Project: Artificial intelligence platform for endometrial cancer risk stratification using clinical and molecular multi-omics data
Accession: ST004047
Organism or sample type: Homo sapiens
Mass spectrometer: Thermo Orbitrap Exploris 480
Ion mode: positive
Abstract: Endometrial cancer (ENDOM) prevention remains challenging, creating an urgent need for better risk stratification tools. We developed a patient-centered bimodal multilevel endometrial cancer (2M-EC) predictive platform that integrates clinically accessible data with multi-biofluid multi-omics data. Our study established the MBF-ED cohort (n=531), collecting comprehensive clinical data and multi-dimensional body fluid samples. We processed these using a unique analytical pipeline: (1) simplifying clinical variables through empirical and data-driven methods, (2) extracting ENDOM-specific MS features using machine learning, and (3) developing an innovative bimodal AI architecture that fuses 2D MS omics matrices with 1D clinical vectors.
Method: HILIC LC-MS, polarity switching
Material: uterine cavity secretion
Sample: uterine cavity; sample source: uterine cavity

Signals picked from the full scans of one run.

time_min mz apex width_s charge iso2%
5.41 644.494 4.1e6 3 1 -
5.41 600.468 4.0e6 3 1 -
5.41 732.546 3.6e6 3 1 -
5.41 556.442 3.4e6 3 - -
5.41 776.572 3.0e6 3 - -
5.41 681.276 2.8e6 7 1 10
5.41 820.599 2.4e6 3 1 -
5.41 512.415 2.3e6 3 - -
5.41 672.440 2.1e6 6 1 8
5.41 716.552 1.4e6 3 - -
5.41 760.579 1.2e6 3 - -
5.41 263.074 1.2e6 8 - -
5.41 628.499 1.2e6 3 - -
5.41 250.116 1.1e6 7 - -
5.41 672.525 1.1e6 3 - -
5.41 153.088 1.0e6 9 - -
5.41 269.054 1.0e6 10 - -
5.41 496.288 9.5e5 5 - -
5.41 211.069 9.1e5 5 - -
5.41 584.473 8.5e5 3 - -
5.41 540.446 6.5e5 3 - -
5.41 307.044 5.6e5 13 - -
5.42 186.074 2.0e6 7 - -
5.42 838.914 1.8e6 7 1 -
5.42 203.053 1.5e6 6 - -
5.42 200.122 1.2e6 7 1 -
5.42 244.112 1.2e6 7 - -
5.42 243.095 1.0e6 3 - -
5.42 341.122 7.1e5 4 - -
5.42 146.081 5.4e5 7 - -
5.43 127.098 4.1e6 20 - -
5.43 162.112 1.9e6 7 - -
5.43 518.269 1.1e6 5 1 -
5.43 548.782 7.6e5 5 2 -
5.43 213.027 6.5e5 4 - -
5.43 534.243 6.3e5 4 1 -
5.43 634.393 6.2e5 4 - -
5.43 276.144 5.9e5 7 - -
5.44 255.145 4.7e6 5 1 -
5.44 128.071 3.6e6 23 - -
5.44 197.053 3.5e6 4 - -
5.44 85.076 2.6e6 21 - -
5.44 315.052 2.1e6 7 - -
5.44 299.078 1.8e6 4 - -
5.44 277.097 1.8e6 5 - -
5.44 245.125 1.6e6 6 - -
5.44 325.148 1.1e6 5 - -
5.44 277.127 8.9e5 5 - -
5.44 110.071 8.8e5 21 - -
5.44 164.092 8.2e5 6 - -
5.44 529.229 7.2e5 5 - -
5.44 157.061 7.1e5 7 - -
5.44 101.071 6.6e5 9 - -
5.44 479.953 6.4e5 9 - -
5.44 322.055 6.4e5 15 - -
5.44 656.373 6.1e5 3 - -
5.44 161.092 6.1e5 14 - -
5.44 168.066 5.6e5 9 - -
5.44 332.956 5.6e5 11 - -
5.44 239.092 5.1e5 3 - -
5.44 291.070 4.7e5 11 - -
5.45 130.086 1.3e6 8 - -
5.45 156.077 1.0e6 9 - -
5.45 198.087 7.4e5 5 - -
5.45 463.979 6.7e5 10 - -
5.45 185.960 6.1e5 10 - -
5.45 990.866 5.3e5 7 - -
5.45 1006.840 4.9e5 8 - -
5.47 84.081 2.3e6 11 - -
5.47 169.986 1.8e6 16 - -
5.47 262.201 1.3e6 7 - -
5.47 777.576 1.3e6 4 - -
5.47 908.651 1.2e6 3 - -
5.47 557.445 8.3e5 4 - -
5.47 673.529 5.4e5 6 - -
5.47 142.086 5.3e5 11 - -
5.48 184.072 2.8e6 7 - -
5.48 316.982 8.3e5 12 - -
5.48 226.105 6.9e5 6 - -
5.49 206.053 6.5e5 5 - -
5.49 724.375 5.8e5 11 - -
5.50 523.127 1.4e6 21 1 -
5.50 311.269 1.4e6 3 - -
5.50 936.951 1.4e6 5 1 -
5.50 601.265 6.0e5 5 - -
5.50 281.107 5.1e5 8 - -
5.51 160.034 6.6e5 5 - -
5.51 167.032 5.0e5 6 - -
5.52 205.120 2.7e6 7 - -
5.52 407.238 1.8e6 6 1 -
5.52 204.139 1.3e6 8 - -
5.52 263.169 1.2e6 7 - -
5.53 204.111 5.8e6 6 - -
5.53 144.102 3.2e6 8 - -
5.53 204.103 1.4e6 5 - -
5.53 475.027 4.7e5 4 - -
5.54 306.049 2.7e6 5 - -
5.55 328.030 1.0e6 5 - -
5.55 350.012 8.2e5 6 - -
5.55 557.377 6.4e5 7 - -
5.55 117.068 6.1e5 7 - -
5.57 112.051 3.2e6 6 - -
5.57 176.128 1.5e6 8 - -
5.57 116.066 1.1e6 7 - -
5.57 116.076 7.2e5 10 - -
5.57 247.093 6.1e5 9 - -
5.58 127.050 7.0e5 11 - -
5.58 118.075 6.4e5 8 - -
5.59 184.133 1.9e6 8 1 -
5.59 360.056 7.5e5 6 - -
5.59 397.080 5.7e5 6 - -
5.60 311.269 2.0e6 3 - -
5.60 105.110 1.4e6 17 - -
5.60 81.045 5.5e5 11 - -
5.61 188.128 3.2e6 8 1 -
5.61 226.119 1.5e6 9 1 -
5.61 529.298 1.1e6 6 2 -
5.61 633.255 5.3e5 6 - -
5.62 644.494 5.8e6 3 1 7
5.62 556.442 5.4e6 3 1 -
5.62 688.520 5.4e6 3 1 10
5.62 732.546 4.4e6 3 1 14
5.62 512.415 3.9e6 3 1 -
5.62 776.572 3.5e6 3 1 10
5.62 820.598 2.6e6 3 1 -
5.62 468.389 2.2e6 3 1 -
5.62 864.625 1.7e6 6 1 -
5.62 628.499 1.6e6 3 - -
5.62 672.526 1.5e6 3 1 -
5.62 716.552 1.3e6 3 1 -
5.62 225.098 1.3e6 5 - -
5.62 760.578 1.2e6 3 1 -
5.62 584.472 1.2e6 3 1 -
5.62 540.447 1.1e6 3 1 -
5.62 424.363 9.0e5 5 1 -
5.62 266.091 8.7e5 11 - -
5.62 804.604 8.4e5 3 - -
5.62 908.650 8.2e5 7 - -
5.62 407.337 8.2e5 3 - -
5.62 451.363 7.3e5 3 - -
5.62 496.420 7.1e5 3 - -
5.62 495.389 6.4e5 4 - -
5.62 848.630 6.1e5 3 1 -
5.62 952.678 6.0e5 3 - -
5.62 665.423 5.3e5 3 - -
5.62 753.475 5.3e5 5 - -
5.62 539.415 5.1e5 4 - -
5.62 583.441 5.0e5 3 - -
5.62 892.655 4.8e5 4 - -
5.62 473.344 4.8e5 7 - -
5.64 85.028 4.9e6 6 - -
5.64 539.100 1.3e6 21 1 -
5.64 88.076 1.2e6 5 - -
5.64 174.123 7.7e5 9 - -
5.65 333.144 2.4e6 5 1 -
5.67 84.081 2.2e6 5 - -
5.67 204.117 2.0e6 5 - -
5.67 186.112 8.2e5 9 1 -
5.67 282.120 7.7e5 23 - -
5.68 112.087 4.9e6 27 - -
5.68 326.182 8.3e5 6 1 -
5.68 413.239 7.7e5 5 1 -
5.68 511.106 5.3e5 10 1 -
5.69 124.087 5.5e6 8 1 -
5.69 361.139 2.9e6 5 1 -
5.69 117.074 2.4e6 3 - -
5.69 83.060 8.8e5 9 - -
5.69 381.259 8.1e5 11 1 -
5.69 495.132 7.1e5 9 1 -
5.70 168.077 2.2e6 7 1 -
5.70 277.090 1.4e6 7 1 -
5.70 293.064 1.2e6 7 - -
5.70 95.061 9.5e5 9 - -
5.70 258.109 5.4e5 5 - -
5.70 200.085 5.0e5 5 - -
5.71 269.125 1.1e6 5 - -
5.71 246.109 8.7e5 7 - -
5.71 288.038 6.2e5 5 - -
5.71 309.145 5.7e5 6 1 -
5.71 267.109 5.3e5 5 - -
5.72 266.056 2.1e6 6 - -
5.72 206.023 1.1e6 6 - -
5.72 310.019 5.9e5 5 - -
5.73 396.213 5.2e6 6 1 -
5.74 162.108 1.4e6 5 1 -
5.74 695.882 7.3e5 5 2 -
5.74 280.139 5.5e5 7 - -
5.75 106.086 4.9e6 18 - -
5.75 84.081 2.1e6 5 - -
5.75 208.170 1.8e6 37 1 -
5.75 104.071 1.2e6 9 - -
5.75 88.076 1.2e6 15 - -
5.75 111.055 1.1e6 23 - -
5.75 131.101 7.2e5 25 - -
5.75 262.129 5.9e5 10 - -
5.77 252.078 4.2e6 7 - -
5.77 98.071 2.7e6 13 - -
5.77 231.099 1.1e6 7 - -
5.77 288.101 6.0e5 11 1 -
5.78 120.102 2.3e6 8 - -
